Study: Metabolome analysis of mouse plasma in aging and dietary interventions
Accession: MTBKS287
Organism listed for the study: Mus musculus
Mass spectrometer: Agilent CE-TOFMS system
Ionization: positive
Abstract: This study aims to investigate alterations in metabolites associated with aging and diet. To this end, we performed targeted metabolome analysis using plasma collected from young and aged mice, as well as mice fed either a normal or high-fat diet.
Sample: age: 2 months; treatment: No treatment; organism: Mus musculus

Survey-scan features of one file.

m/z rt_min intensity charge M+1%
97.202 31.90 2.3e3 - -
67.313 31.91 2.6e3 - -
67.380 31.93 2.5e3 - -
64.985 31.94 2.8e3 - -
311.260 31.95 4.3e3 - -
66.714 31.95 4.1e3 - -
182.032 31.95 3.4e3 - -
97.171 31.97 5.2e3 - -
93.051 31.98 3.6e3 - -
83.149 31.98 2.6e3 - -
267.234 31.98 2.5e3 - -
67.209 32.00 2.9e3 - -
66.488 32.04 5.1e3 - -
107.072 32.05 4.2e3 - -
487.358 32.05 3.2e3 - -
64.018 32.07 3.0e3 - -
101.010 32.08 2.6e3 - -
162.995 32.09 3.1e3 - -
182.038 32.09 2.6e3 - -
67.351 32.13 2.4e3 - -
66.747 32.15 3.9e3 - -
197.229 32.15 2.3e3 - -
55.037 32.16 1.0e4 - -
297.238 32.16 2.7e3 - -
125.043 32.16 2.4e3 - -
135.028 32.21 3.6e3 - -
182.032 32.21 3.1e3 - -
165.008 32.21 2.7e3 - -
152.051 32.23 2.9e3 - -
162.990 32.24 3.8e3 - -
101.013 32.24 2.8e3 - -
385.298 32.24 2.3e3 - -
65.902 32.25 9.9e3 - -
66.418 32.29 5.8e3 - -
64.951 32.30 2.2e3 - -
66.747 32.33 3.9e3 - -
107.072 32.35 3.7e3 - -
297.238 32.35 2.7e3 - -
385.290 32.35 2.3e3 - -
66.554 32.36 4.9e3 - -
66.841 32.36 3.5e3 - -
64.018 32.36 3.1e3 - -
137.032 32.36 2.7e3 - -
64.979 32.36 2.6e3 - -
223.102 32.36 2.3e3 - -
153.031 32.37 7.2e3 - -
66.578 32.37 4.6e3 - -
67.365 32.38 2.4e3 - -
183.211 32.40 2.3e3 - -
116.996 32.41 5.0e3 - -
311.260 32.41 4.5e3 - -
162.995 32.43 3.8e3 - -
55.037 32.44 1.0e4 - -
385.297 32.45 2.3e3 - -
64.858 32.47 2.3e3 - -
93.053 32.48 3.3e3 - -
69.000 32.49 5.3e3 - -
64.877 32.49 2.3e3 - -
66.512 32.51 4.9e3 - -
487.358 32.51 3.0e3 - -
97.202 32.54 2.4e3 - -
297.245 32.56 2.3e3 - -
68.021 32.57 4.0e3 - -
153.035 32.59 7.3e3 - -
162.995 32.59 3.5e3 - -
129.033 32.61 1.0e4 - -
311.254 32.61 4.7e3 - -
487.365 32.61 2.8e3 - -
165.008 32.63 2.7e3 - -
66.436 32.64 6.2e3 - -
66.907 32.66 3.3e3 - -
64.918 32.66 2.3e3 - -
135.024 32.67 3.5e3 - -
116.986 32.70 4.4e3 - -
162.990 32.70 4.3e3 - -
65.883 32.73 1.1e4 - -
165.015 32.75 2.6e3 - -
125.039 32.77 2.8e3 - -
355.280 32.80 5.8e3 - -
64.886 32.80 2.3e3 - -
413.330 32.81 3.2e3 - -
385.290 32.81 2.5e3 1 28
93.050 32.83 3.7e3 - -
429.319 32.84 2.4e3 - -
487.358 32.85 3.0e3 - -
87.080 32.85 3.0e3 - -
64.905 32.85 2.2e3 - -
182.032 32.86 2.9e3 - -
97.216 32.87 3.2e3 - -
83.149 32.87 2.8e3 - -
51.106 32.87 2.3e3 - -
311.260 32.91 4.2e3 - -
267.227 32.91 2.5e3 - -
65.996 32.93 8.4e3 - -
116.996 32.93 5.5e3 - -
66.253 32.94 7.6e3 - -
64.942 32.95 2.4e3 - -
67.389 32.96 2.5e3 - -
66.230 32.98 8.0e3 - -
311.254 32.99 4.6e3 - -
68.021 32.99 4.0e3 - -
67.020 32.99 3.2e3 - -
66.277 33.05 7.0e3 - -
162.995 33.05 4.0e3 - -
182.037 33.05 3.1e3 - -
67.327 33.07 2.5e3 - -
64.891 33.07 2.4e3 - -
107.072 33.08 3.7e3 - -
67.271 33.10 2.8e3 - -
165.008 33.11 2.8e3 - -
66.577 33.13 4.7e3 - -
66.719 33.14 4.2e3 - -
183.215 33.15 2.4e3 - -
311.260 33.17 4.1e3 - -
101.013 33.17 2.4e3 - -
55.037 33.18 1.0e4 - -
83.149 33.18 2.6e3 - -
66.738 33.19 3.9e3 - -
66.324 33.20 6.8e3 - -
297.238 33.20 2.9e3 - -
66.615 33.23 4.6e3 - -
67.025 33.24 3.1e3 - -
182.032 33.26 3.0e3 - -
355.287 33.27 5.9e3 - -
116.996 33.29 5.2e3 - -
162.995 33.29 3.3e3 - -
385.297 33.29 2.4e3 - -
311.254 33.30 4.6e3 - -
165.015 33.30 2.9e3 - -
83.149 33.30 2.6e3 - -
66.625 33.33 4.3e3 - -
55.037 33.34 1.0e4 - -
413.330 33.35 3.1e3 1 35
68.023 33.36 3.8e3 - -
51.106 33.36 2.4e3 - -
68.998 33.37 5.7e3 - -
66.469 33.37 5.5e3 - -
183.215 33.39 2.2e3 - -
162.995 33.41 3.2e3 - -
183.211 33.43 2.2e3 - -
107.072 33.45 3.6e3 - -
487.358 33.46 2.9e3 - -
68.023 33.47 3.7e3 - -
67.162 33.47 3.2e3 - -
311.254 33.49 4.9e3 - -
101.013 33.49 2.3e3 - -
97.202 33.49 2.3e3 - -
97.171 33.51 4.6e3 - -
66.512 33.55 5.2e3 - -
66.709 33.55 4.1e3 - -
66.277 33.58 7.1e3 - -
66.206 33.59 9.8e3 - -
487.356 33.59 2.9e3 - -
101.009 33.59 2.8e3 - -
67.417 33.59 2.4e3 - -
116.996 33.60 5.1e3 - -
203.078 33.61 3.2e3 - -
64.018 33.61 2.8e3 - -
66.319 33.63 6.6e3 - -
64.923 33.63 2.4e3 - -
66.253 33.64 7.7e3 - -
67.238 33.65 2.6e3 - -
267.234 33.67 2.5e3 - -
66.738 33.68 3.9e3 - -
66.700 33.69 4.0e3 - -
251.073 33.69 2.8e3 - -
162.995 33.70 4.7e3 - -
311.254 33.70 4.5e3 - -
84.962 33.70 3.1e3 - -
101.009 33.71 2.5e3 - -
66.361 33.73 6.2e3 - -
487.365 33.73 3.1e3 - -
165.008 33.73 2.8e3 - -
385.298 33.75 2.3e3 - -
66.794 33.77 3.6e3 - -
68.079 33.78 2.5e3 - -
183.210 33.79 2.3e3 - -
101.012 33.80 2.5e3 - -
66.832 33.84 3.6e3 - -
385.290 33.84 2.5e3 - -
487.358 33.86 2.9e3 - -
68.022 33.87 4.1e3 - -
65.883 33.88 1.0e4 - -
66.639 33.88 4.3e3 - -
182.033 33.88 3.1e3 - -
66.230 33.90 8.5e3 - -
107.069 33.90 3.6e3 - -
69.000 33.91 4.8e3 - -
87.080 33.93 2.7e3 - -
66.672 33.95 4.5e3 - -
66.973 33.95 3.0e3 - -
67.465 33.95 2.4e3 - -
197.229 33.95 2.3e3 - -
67.219 33.96 2.9e3 - -
66.681 33.98 4.1e3 - -
182.037 33.99 2.7e3 - -
201.111 33.99 2.6e3 - -
165.015 33.99 2.6e3 - -
203.078 33.99 2.5e3 - -
385.290 34.00 2.4e3 1 25
